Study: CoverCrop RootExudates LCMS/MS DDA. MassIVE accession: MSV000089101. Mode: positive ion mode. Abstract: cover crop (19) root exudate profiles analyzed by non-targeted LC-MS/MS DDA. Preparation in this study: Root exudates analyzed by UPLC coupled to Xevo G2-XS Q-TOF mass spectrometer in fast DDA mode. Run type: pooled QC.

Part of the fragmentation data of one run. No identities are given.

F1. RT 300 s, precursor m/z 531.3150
{[133.087,1000]|[89.062,632]|[177.114,402]|[99.079,303]|[531.314,296]|[133.097,227]|[356.131,145]|[99.085,144]|[344.130,137]|[81.074,132]|[143.118,127]|[114.019,124]|[239.167,124]|[283.172,124]|[513.214,114]|[275.193,105]|[470.248,103]|[462.132,101]|[287.070,97]|[359.296,86]|[411.684,86]|[320.263,83]|[234.107,82]|[134.091,80]|[281.199,79]|[179.091,79]|[270.062,79]|[506.125,79]|[146.061,77]|[459.282,76]|[99.047,71]|[232.203,70]|[490.179,70]|[90.057,68]|[178.108,68]|[269.115,67]}

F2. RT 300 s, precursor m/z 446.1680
{[120.080,1000]|[146.060,252]|[121.088,121]|[174.149,107]|[165.060,82]|[103.060,65]|[428.269,54]|[136.082,54]|[429.264,52]|[269.239,50]|[118.065,48]|[156.077,48]|[147.062,47]|[249.176,46]|[402.212,43]|[91.053,42]|[114.090,41]|[107.084,39]|[220.096,33]|[281.156,32]|[192.162,32]|[410.257,31]|[101.061,30]|[388.195,30]|[345.226,29]|[429.343,29]|[174.137,29]|[83.051,28]|[320.056,28]|[87.050,28]|[401.125,28]|[167.114,27]|[405.192,27]|[163.107,26]|[244.102,26]|[208.133,26]}

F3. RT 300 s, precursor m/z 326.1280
{[114.092,1000]|[213.198,210]|[220.150,210]|[148.122,207]|[107.058,202]|[133.101,196]|[227.181,187]|[137.080,177]|[222.157,168]|[95.086,162]|[115.093,153]|[196.170,151]|[136.078,149]|[227.172,149]|[266.118,148]|[98.980,137]|[304.733,137]|[142.125,135]|[143.091,134]|[210.156,132]|[155.127,132]|[131.084,123]|[137.099,118]|[99.049,118]|[79.050,116]|[166.124,116]|[166.116,116]|[194.118,115]|[261.123,115]|[209.166,113]|[143.101,109]|[201.196,109]|[118.062,106]|[147.120,106]|[190.180,106]|[187.069,104]}

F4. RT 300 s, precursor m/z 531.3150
{[133.088,1000]|[89.061,842]|[99.084,441]|[177.110,308]|[134.090,256]|[133.097,253]|[320.262,248]|[143.106,222]|[239.146,201]|[187.097,192]|[134.068,187]|[531.309,182]|[215.063,172]|[210.150,161]|[143.118,157]|[177.121,148]|[257.082,136]|[132.104,134]|[144.071,134]|[245.153,132]|[328.125,127]|[238.198,118]|[459.837,118]|[444.322,115]|[146.063,113]|[426.277,111]|[263.134,108]|[282.182,104]|[513.684,102]|[233.064,97]|[389.652,92]|[177.086,90]|[156.144,88]|[320.249,86]|[147.072,85]|[232.140,85]}

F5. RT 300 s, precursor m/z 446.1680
{[120.081,1000]|[146.061,137]|[103.063,119]|[121.085,66]|[103.053,62]|[265.117,62]|[183.170,48]|[247.112,45]|[402.275,39]|[428.253,37]|[220.113,37]|[428.286,37]|[135.081,35]|[118.066,35]|[136.081,34]|[293.146,33]|[121.096,33]|[428.268,32]|[389.292,29]|[277.111,28]|[363.147,28]|[333.085,27]|[187.116,27]|[110.031,25]|[428.221,25]|[215.096,25]|[146.050,25]|[244.078,24]|[255.186,24]|[211.113,24]|[227.187,23]|[353.169,23]|[209.179,23]|[375.172,22]|[249.115,22]|[288.159,22]}

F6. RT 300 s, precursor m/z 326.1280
{[114.093,1000]|[155.137,296]|[138.137,263]|[266.221,255]|[114.087,232]|[163.083,232]|[120.080,198]|[251.086,191]|[284.088,188]|[119.088,186]|[125.097,178]|[213.202,178]|[114.102,176]|[162.110,175]|[213.192,162]|[112.115,152]|[107.091,147]|[199.103,147]|[192.156,142]|[93.072,134]|[176.094,131]|[236.131,126]|[209.166,121]|[244.133,121]|[100.080,116]|[95.090,113]|[196.120,111]|[267.101,111]|[98.096,108]|[148.121,108]|[165.052,106]|[195.075,106]|[182.156,105]|[156.138,103]|[310.131,103]|[96.082,100]}

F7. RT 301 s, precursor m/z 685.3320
{[265.118,1000]|[504.269,470]|[240.160,277]|[120.081,227]|[146.060,188]|[486.261,135]|[266.122,99]|[222.150,92]|[505.276,85]|[247.107,78]|[487.268,48]|[385.214,40]|[367.205,40]|[194.153,35]|[446.200,25]|[241.162,22]}

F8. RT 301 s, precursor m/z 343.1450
{[120.082,1000]|[103.056,170]|[133.098,155]|[146.060,136]|[136.078,93]|[121.083,92]|[146.067,61]|[105.071,60]|[194.155,59]|[165.052,54]|[123.044,52]|[134.107,52]|[271.093,51]|[223.114,51]|[93.073,50]|[99.058,50]|[121.066,49]|[148.077,48]|[236.109,48]|[217.098,46]|[102.058,46]|[107.082,44]|[191.120,42]|[123.051,40]|[121.091,38]|[294.243,38]|[147.049,38]|[154.082,36]|[109.108,36]|[133.110,34]|[136.083,32]|[325.131,31]|[201.090,31]|[118.063,30]|[151.120,30]|[169.131,30]}

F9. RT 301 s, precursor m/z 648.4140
{[282.133,1000]|[588.023,933]|[612.909,853]|[398.103,840]|[521.360,826]|[233.103,746]|[291.091,746]|[532.217,746]|[533.185,746]|[545.213,720]|[539.806,600]|[630.258,600]|[633.952,587]|[303.090,573]|[452.195,560]|[531.219,533]|[563.380,526]|[275.169,520]|[429.076,520]|[504.754,520]|[516.245,520]|[529.218,520]|[306.246,507]|[372.250,507]|[626.773,507]}

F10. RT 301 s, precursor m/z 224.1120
{[209.119,1000]|[208.113,794]|[210.129,92]|[210.119,63]|[94.064,34]|[142.907,30]|[97.971,26]|[123.058,25]|[154.077,24]|[97.946,24]|[127.055,23]|[194.092,23]|[93.035,22]|[111.032,22]|[136.057,21]|[69.045,20]|[98.063,20]}

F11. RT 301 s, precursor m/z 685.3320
{[265.119,1000]|[504.270,389]|[240.160,267]|[146.061,222]|[120.081,201]|[486.258,119]|[266.121,101]|[222.152,100]|[505.273,97]|[247.108,91]|[446.202,39]|[487.267,38]|[194.153,36]|[241.166,32]|[385.212,29]|[446.188,22]|[341.225,21]}

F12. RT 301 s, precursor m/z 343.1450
{[120.083,1000]|[103.053,250]|[56.056,138]|[105.072,131]|[146.057,129]|[136.075,117]|[109.102,113]|[121.083,97]|[133.107,93]|[107.083,88]|[123.043,85]|[81.073,82]|[121.107,78]|[123.048,77]|[254.127,77]|[223.085,76]|[293.160,74]|[149.098,68]|[165.052,68]|[203.079,65]|[118.062,64]|[127.111,64]|[141.129,64]|[266.175,64]|[118.071,63]|[201.098,63]|[245.140,62]|[74.065,62]|[91.057,61]|[147.045,61]|[121.090,59]|[106.076,58]|[175.128,58]|[151.116,57]|[167.070,56]|[112.122,54]}

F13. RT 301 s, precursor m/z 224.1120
{[209.119,1000]|[208.111,775]|[210.125,141]|[97.968,119]|[133.079,64]|[180.082,58]|[194.111,56]|[196.109,54]|[207.105,53]|[142.909,49]|[138.070,38]|[105.071,38]|[221.984,37]|[98.974,34]|[121.091,33]|[168.045,32]|[178.109,31]|[210.137,30]|[95.086,28]|[107.903,28]|[142.904,26]|[92.021,26]|[168.080,25]|[93.972,24]|[124.904,24]|[71.047,23]|[56.949,22]|[127.996,22]|[150.092,22]|[97.980,21]|[129.069,21]|[137.017,21]|[180.092,21]|[107.099,20]|[116.044,20]|[117.031,20]}

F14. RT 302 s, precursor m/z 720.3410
{[311.141,1000]|[292.130,822]|[138.092,737]|[146.060,528]|[539.299,511]|[720.346,508]|[129.063,485]|[393.178,469]|[166.089,451]|[539.278,437]|[248.165,333]|[703.319,324]|[439.194,272]|[439.210,268]|[419.158,263]|[556.251,253]|[147.076,231]|[220.167,215]|[473.210,208]|[540.281,202]|[602.288,169]|[274.117,160]|[602.252,160]|[556.231,146]|[676.316,141]|[395.217,139]|[668.168,128]|[283.143,123]|[120.066,116]|[557.225,116]|[290.123,115]|[540.312,115]|[209.058,107]|[437.172,99]|[221.177,97]|[273.098,97]}

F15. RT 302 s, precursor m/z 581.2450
{[306.042,1000]|[306.058,755]|[249.028,710]|[395.098,641]|[243.018,629]|[278.049,485]|[403.092,482]|[450.175,444]|[344.054,374]|[243.008,312]|[363.062,301]|[288.042,292]|[292.066,291]|[435.116,278]|[289.051,263]|[338.109,263]|[430.249,247]|[403.108,241]|[390.246,235]|[479.123,231]|[177.032,225]|[130.047,209]|[452.129,206]|[293.087,203]|[260.043,200]|[156.054,190]|[520.788,187]|[561.909,184]|[283.045,174]|[72.078,168]|[289.070,165]|[172.143,158]|[255.087,149]|[492.152,149]|[162.138,146]|[346.147,140]}

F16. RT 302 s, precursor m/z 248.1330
{[178.090,1000]|[150.091,575]|[160.077,335]|[122.102,210]|[150.098,196]|[136.077,149]|[105.070,129]|[151.093,109]|[147.079,108]|[160.060,106]|[158.098,103]|[173.096,99]|[176.110,96]|[167.048,89]|[230.193,81]|[149.102,78]|[132.094,68]|[121.064,66]|[93.073,64]|[136.109,63]|[185.129,59]|[81.074,57]|[145.090,57]|[107.088,56]|[161.059,56]|[231.097,51]|[200.112,50]|[98.097,49]|[204.173,49]|[91.058,48]|[111.051,48]|[119.056,48]|[193.092,46]|[142.074,45]|[178.129,45]|[124.074,44]}

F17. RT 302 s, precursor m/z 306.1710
{[148.078,1000]|[288.205,370]|[270.188,370]|[120.082,295]|[178.087,286]|[205.140,280]|[288.191,274]|[124.118,241]|[204.141,233]|[176.077,202]|[240.188,171]|[159.120,162]|[245.179,154]|[189.129,151]|[173.134,144]|[135.119,134]|[161.133,134]|[166.133,134]|[188.106,134]|[147.123,134]|[149.061,132]|[205.162,132]|[147.082,123]|[70.071,120]|[119.097,120]|[250.207,120]|[121.102,118]|[133.102,118]|[179.132,118]|[190.007,118]|[205.128,118]|[265.138,115]|[120.045,112]|[189.114,112]|[214.083,112]|[289.147,109]}

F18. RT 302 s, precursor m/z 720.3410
{[138.092,1000]|[146.065,810]|[311.141,619]|[292.136,572]|[703.321,511]|[556.247,407]|[437.192,375]|[539.283,369]|[393.176,335]|[602.252,309]|[129.068,306]|[274.127,284]|[720.333,282]|[248.169,250]|[290.118,234]|[419.158,229]|[602.281,226]|[220.170,212]|[557.247,210]|[166.080,207]|[376.154,199]|[274.113,195]|[411.184,193]|[275.107,191]|[411.205,182]|[393.192,180]|[419.144,176]|[328.172,173]|[703.294,170]|[704.281,169]|[546.286,167]|[661.191,153]|[426.181,151]|[371.034,147]|[411.229,139]|[311.127,138]}

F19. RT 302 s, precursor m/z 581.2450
{[278.049,1000]|[259.074,762]|[165.826,755]|[265.126,655]|[395.089,636]|[114.094,599]|[449.107,548]|[559.788,527]|[403.097,520]|[389.111,506]|[430.185,503]|[288.031,496]|[288.042,494]|[203.124,492]|[417.106,492]|[453.855,463]|[243.011,456]|[354.055,456]|[121.086,449]|[306.053,449]|[249.025,442]|[292.065,442]|[273.059,435]|[395.072,428]|[315.068,420]|[318.117,420]|[509.884,417]|[260.062,406]|[517.272,406]|[396.099,404]|[145.055,392]|[185.057,392]|[408.791,392]|[248.108,385]|[523.272,385]|[199.081,363]}

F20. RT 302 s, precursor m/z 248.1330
{[178.087,1000]|[160.079,558]|[150.089,485]|[150.100,435]|[160.071,431]|[122.096,422]|[119.088,292]|[152.037,281]|[174.097,273]|[107.083,270]|[105.069,198]|[206.157,193]|[170.111,186]|[136.074,172]|[178.099,158]|[146.099,150]|[186.104,136]|[218.122,134]|[91.056,130]|[111.061,127]|[154.081,114]|[98.101,112]|[133.107,111]|[158.100,108]|[161.089,108]|[148.111,106]|[167.038,106]|[130.060,101]|[185.133,101]|[164.107,99]|[107.088,94]|[156.093,92]|[147.115,90]|[162.101,89]|[80.054,86]|[81.071,86]}

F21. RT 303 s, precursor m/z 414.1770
{[114.092,1000]|[100.079,222]|[207.064,145]|[100.074,111]|[267.087,97]|[258.102,90]|[254.150,83]|[229.166,77]|[220.201,72]|[132.100,71]|[293.173,71]|[131.095,70]|[128.075,67]|[123.088,65]|[229.156,63]|[249.184,63]|[165.128,62]|[227.177,61]|[329.121,60]|[83.088,59]|[215.149,58]|[212.178,56]|[157.035,53]|[327.142,53]|[396.184,53]|[228.159,53]|[375.188,52]|[133.093,51]|[238.121,51]|[288.176,50]|[135.081,48]|[382.962,48]|[164.145,46]|[180.143,45]|[191.103,45]|[251.160,45]}

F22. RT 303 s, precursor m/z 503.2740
{[201.100,1000]|[303.147,311]|[146.061,255]|[498.248,255]|[184.132,226]|[219.159,184]|[203.081,163]|[397.262,156]|[188.086,137]|[486.282,135]|[317.187,134]|[158.092,127]|[89.063,113]|[314.219,113]|[486.365,112]|[158.103,111]|[397.246,111]|[156.138,110]|[467.278,108]|[120.081,101]|[135.079,100]|[320.173,100]|[210.134,99]|[269.984,99]|[390.153,99]|[175.112,95]|[120.075,93]|[274.091,93]|[236.117,91]|[398.246,91]|[312.240,90]|[189.093,88]|[120.067,87]|[114.100,87]|[70.064,83]|[468.291,82]}

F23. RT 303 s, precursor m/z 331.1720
{[249.123,1000]|[249.132,511]|[167.049,477]|[250.129,217]|[98.098,168]|[189.137,149]|[271.223,80]|[145.070,69]|[150.020,65]|[152.035,59]|[118.066,58]|[187.132,51]|[93.076,51]|[272.217,50]|[150.099,45]|[80.055,44]|[172.110,41]|[185.063,40]|[159.090,39]|[285.192,37]|[314.221,36]|[167.110,35]|[240.169,35]|[259.225,35]|[83.090,33]|[250.170,33]|[174.133,32]|[316.101,32]|[190.136,30]|[284.152,29]|[135.091,28]|[182.077,27]|[107.061,27]|[317.071,26]|[135.075,26]|[313.189,26]}

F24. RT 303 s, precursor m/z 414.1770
{[114.092,1000]|[100.078,206]|[265.189,197]|[212.174,120]|[366.207,100]|[155.136,98]|[213.204,77]|[162.130,76]|[252.193,74]|[205.173,71]|[170.026,68]|[160.074,68]|[189.168,68]|[323.269,67]|[279.067,66]|[153.030,65]|[275.729,62]|[228.158,61]|[210.144,60]|[215.150,58]|[115.097,57]|[93.071,56]|[167.075,56]|[212.127,54]|[148.122,53]|[217.137,52]|[371.160,52]|[207.074,51]|[99.077,50]|[149.141,50]|[196.169,48]|[219.088,48]|[237.118,48]|[245.178,48]|[266.183,48]|[162.063,45]}

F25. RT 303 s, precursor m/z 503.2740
{[201.100,1000]|[503.275,785]|[146.060,404]|[397.258,338]|[146.069,216]|[159.101,207]|[303.147,199]|[158.095,198]|[437.792,191]|[390.155,190]|[85.034,179]|[329.201,155]|[174.153,146]|[229.129,146]|[355.406,146]|[219.168,144]|[175.120,140]|[203.084,140]|[486.291,138]|[207.100,128]|[219.155,127]|[486.278,126]|[485.280,126]|[211.136,118]|[263.151,112]|[343.197,110]|[329.186,108]|[133.090,106]|[214.097,106]|[197.103,103]|[177.088,99]|[371.214,97]|[390.177,96]|[120.079,95]|[446.205,95]|[297.135,91]}

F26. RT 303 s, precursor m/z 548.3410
{[133.084,1000]|[505.218,437]|[89.066,380]|[197.184,327]|[184.084,323]|[303.166,319]|[245.128,301]|[133.093,275]|[236.154,266]|[380.260,266]|[430.658,214]|[263.104,205]|[275.159,205]|[427.257,205]|[97.071,201]|[308.167,201]|[207.076,196]|[367.783,196]|[377.143,196]|[84.079,192]|[184.142,192]|[212.097,192]|[212.138,192]|[309.276,192]|[378.271,188]|[463.727,188]|[143.106,183]|[508.176,183]|[384.150,179]|[378.129,175]|[420.179,175]|[240.137,170]}

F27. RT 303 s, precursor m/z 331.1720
{[249.120,1000]|[189.138,961]|[249.131,957]|[167.041,307]|[98.099,289]|[271.225,259]|[315.053,207]|[87.030,194]|[189.153,175]|[250.124,175]|[162.132,162]|[152.036,161]|[259.220,148]|[204.995,143]|[260.226,139]|[167.051,139]|[121.067,137]|[165.146,131]|[231.090,124]|[331.176,122]|[98.070,118]|[314.206,114]|[240.209,112]|[147.116,110]|[275.125,99]|[260.129,97]|[237.156,95]|[231.124,93]|[296.169,93]|[177.150,89]|[205.050,89]|[207.074,89]|[262.128,89]|[123.081,86]|[177.032,86]|[232.175,86]}

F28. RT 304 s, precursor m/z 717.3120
{[602.265,1000]|[311.139,623]|[437.178,522]|[245.098,440]|[274.117,420]|[138.092,416]|[290.121,305]|[700.290,231]|[438.184,204]|[166.088,198]|[717.312,197]|[116.070,192]|[146.065,185]|[552.243,184]|[312.141,173]|[407.210,171]|[389.194,170]|[439.206,142]|[433.173,133]|[437.202,130]|[556.239,128]|[699.321,123]|[389.175,122]|[273.094,121]|[439.190,120]|[557.243,113]|[574.260,111]|[440.201,106]|[603.250,102]|[603.275,99]|[390.170,95]|[699.287,95]|[596.237,91]|[376.183,82]|[275.118,81]|[700.350,77]}

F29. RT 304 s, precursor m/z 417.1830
{[336.156,1000]|[208.071,790]|[276.001,667]|[363.222,667]|[207.065,649]|[160.122,614]|[114.090,605]|[149.126,588]|[399.227,588]|[253.125,535]|[250.178,483]|[377.204,474]|[215.161,430]|[279.178,430]|[341.169,421]|[133.096,412]|[253.195,412]|[197.107,404]|[299.005,404]|[243.179,395]|[243.123,377]|[399.190,377]|[184.130,366]|[267.096,360]|[189.086,342]|[330.109,342]|[116.108,333]|[152.110,333]|[231.138,333]|[320.259,333]|[405.272,333]|[262.126,325]|[172.124,316]|[358.177,316]|[142.090,307]|[373.188,307]}

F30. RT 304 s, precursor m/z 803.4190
{[803.422,1000]|[545.201,46]|[615.314,37]|[744.338,34]|[759.302,27]|[715.387,25]|[738.317,23]|[400.137,22]|[435.034,22]|[303.105,21]|[549.294,21]|[788.483,20]|[674.322,19]|[688.362,19]|[601.040,18]|[120.074,18]|[285.198,18]|[491.170,17]|[683.815,17]|[689.450,17]|[143.082,17]|[565.214,16]|[368.106,16]|[625.226,16]|[626.088,16]|[432.338,15]|[298.217,15]|[360.152,14]|[611.230,14]|[360.127,14]|[410.170,14]|[493.744,14]|[720.114,14]|[726.322,14]|[743.326,14]}

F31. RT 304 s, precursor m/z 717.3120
{[138.094,1000]|[311.142,873]|[439.204,765]|[437.180,641]|[602.273,547]|[116.073,538]|[602.254,489]|[699.325,482]|[552.249,390]|[274.118,367]|[603.280,325]|[328.163,296]|[603.256,263]|[700.344,259]|[245.094,254]|[292.126,250]|[438.182,249]|[292.138,226]|[290.115,224]|[574.268,221]|[311.129,211]|[717.302,204]|[166.086,190]|[163.086,173]|[552.237,169]|[274.134,167]|[575.277,158]|[553.261,157]|[682.298,152]|[671.319,140]|[389.179,136]|[700.379,133]|[265.116,132]|[279.138,130]|[438.195,127]|[437.204,125]}

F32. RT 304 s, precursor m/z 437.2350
{[287.114,1000]|[265.165,614]|[309.230,376]|[319.145,376]|[130.091,366]|[121.105,322]|[276.169,317]|[288.118,312]|[218.154,302]|[309.214,277]|[161.130,272]|[280.150,257]|[303.100,252]|[120.087,242]|[209.168,242]|[231.082,242]|[419.275,238]|[114.093,228]|[397.209,228]|[394.228,223]|[123.084,218]|[217.110,218]|[290.168,218]|[306.152,213]|[135.081,208]|[263.149,203]|[381.175,198]|[420.276,198]|[187.121,193]|[205.051,193]|[320.193,190]|[219.104,188]|[242.111,188]|[274.199,188]|[420.328,188]|[163.132,183]}

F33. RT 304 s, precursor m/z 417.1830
{[358.220,1000]|[190.016,824]|[345.671,753]|[149.025,691]|[323.138,650]|[369.076,639]|[112.112,629]|[325.138,546]|[352.203,536]|[147.079,526]|[196.176,526]|[316.167,489]|[166.084,474]|[288.151,474]|[174.144,464]|[381.194,464]|[105.038,454]|[110.072,443]|[129.108,433]|[151.074,433]|[171.121,433]|[207.063,433]|[400.270,414]|[146.055,412]|[327.287,412]|[179.109,402]|[204.096,402]|[316.081,402]|[372.188,402]|[85.066,392]|[184.066,392]|[317.110,392]|[69.076,361]|[376.144,361]|[266.220,350]|[227.181,340]}

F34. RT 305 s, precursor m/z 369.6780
{[138.093,1000]|[146.061,756]|[238.183,350]|[118.064,245]|[135.067,89]|[84.080,87]|[136.074,79]|[91.054,66]|[147.119,57]|[130.084,56]|[129.101,56]|[245.129,55]|[165.058,54]|[139.096,50]|[114.089,49]|[135.076,49]|[292.166,43]|[72.078,41]|[147.064,39]|[239.181,39]|[123.051,38]|[262.152,37]|[103.055,35]|[120.084,35]|[173.092,35]|[123.040,35]|[93.076,34]|[157.081,33]|[219.122,32]|[121.028,32]|[119.047,32]|[204.141,31]|[276.145,31]|[147.044,31]|[110.100,31]|[141.111,30]}

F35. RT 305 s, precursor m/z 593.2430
{[138.090,1000]|[311.141,755]|[138.096,479]|[563.377,257]|[241.205,239]|[391.324,222]|[452.181,219]|[343.141,217]|[219.113,199]|[139.103,194]|[175.137,188]|[385.892,182]|[277.210,180]|[309.123,180]|[351.269,180]|[132.048,174]|[534.657,168]|[548.289,168]|[166.087,162]|[247.107,162]|[453.190,151]|[114.067,150]|[144.121,142]|[476.276,142]|[522.295,142]|[341.094,140]|[533.370,140]|[118.065,137]|[140.107,137]|[487.299,137]|[89.059,134]|[146.065,128]|[522.270,128]|[557.292,128]|[305.171,125]|[432.265,125]}

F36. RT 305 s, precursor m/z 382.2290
{[141.127,1000]|[300.163,563]|[133.102,388]|[114.091,350]|[150.028,282]|[190.139,282]|[301.183,262]|[247.141,238]|[151.040,227]|[323.126,215]|[193.120,212]|[187.027,203]|[142.132,177]|[283.144,177]|[83.090,172]|[123.115,171]|[127.115,171]|[169.123,168]|[173.133,167]|[300.150,163]|[164.114,158]|[190.124,156]|[245.133,153]|[165.105,150]|[240.173,150]|[166.103,147]|[131.088,141]|[185.018,141]|[190.091,138]|[262.222,138]|[175.042,135]|[179.116,135]|[182.132,135]|[122.067,132]|[130.048,132]|[153.100,132]}

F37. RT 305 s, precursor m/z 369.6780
{[138.092,1000]|[146.060,429]|[238.181,376]|[118.066,95]|[135.070,92]|[239.184,79]|[147.115,69]|[136.077,63]|[91.057,55]|[110.101,51]|[130.085,51]|[147.046,42]|[120.080,40]|[165.051,39]|[147.064,39]|[173.095,38]|[119.051,34]|[139.096,34]|[135.062,31]|[320.242,31]|[158.097,30]|[245.138,27]|[129.101,27]|[131.092,25]|[123.042,24]|[84.080,23]|[121.032,22]|[119.066,21]|[112.113,20]|[134.064,20]|[166.093,20]|[241.121,20]}

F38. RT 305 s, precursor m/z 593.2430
{[138.091,1000]|[351.258,346]|[226.131,300]|[247.105,242]|[339.023,241]|[277.225,235]|[324.312,229]|[452.178,229]|[576.359,226]|[471.187,196]|[383.171,193]|[174.153,190]|[311.143,190]|[279.137,184]|[247.114,176]|[89.061,175]|[279.128,175]|[446.228,175]|[401.183,166]|[522.274,163]|[248.106,157]|[120.083,155]|[228.136,149]|[540.686,149]|[201.106,146]|[113.095,143]|[277.214,143]|[428.187,143]|[503.130,137]|[277.087,131]|[573.127,131]|[155.008,128]|[166.092,128]|[215.141,125]|[281.128,125]|[493.247,125]}

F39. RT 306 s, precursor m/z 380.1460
{[149.024,1000]|[156.078,274]|[100.041,206]|[207.068,195]|[110.077,192]|[110.070,156]|[182.114,122]|[182.125,117]|[120.080,93]|[335.196,84]|[137.060,83]|[161.135,80]|[268.258,80]|[319.149,78]|[112.111,71]|[121.041,68]|[134.105,67]|[203.077,65]|[91.052,59]|[363.093,56]|[283.153,55]|[107.085,53]|[251.163,51]|[308.077,51]|[121.073,51]|[126.100,50]|[130.062,50]|[180.114,50]|[264.167,49]|[112.126,48]|[293.194,47]|[203.088,46]|[289.186,44]|[298.153,43]|[207.059,42]|[339.100,42]}

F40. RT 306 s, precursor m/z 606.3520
{[87.045,1000]|[133.088,652]|[87.040,352]|[89.059,300]|[219.128,249]|[283.096,214]|[217.051,204]|[175.090,202]|[131.071,198]|[212.178,171]|[538.124,171]|[539.298,171]|[89.064,164]|[177.113,159]|[221.140,154]|[120.093,150]|[460.202,150]|[333.071,140]|[317.772,119]|[462.295,112]|[414.227,107]|[572.304,100]|[240.114,97]|[324.327,97]|[414.258,97]|[501.867,97]|[269.039,95]|[128.071,93]|[347.010,93]|[362.135,93]|[241.093,90]|[459.688,90]|[548.341,90]|[289.158,85]|[494.285,85]|[535.203,85]}
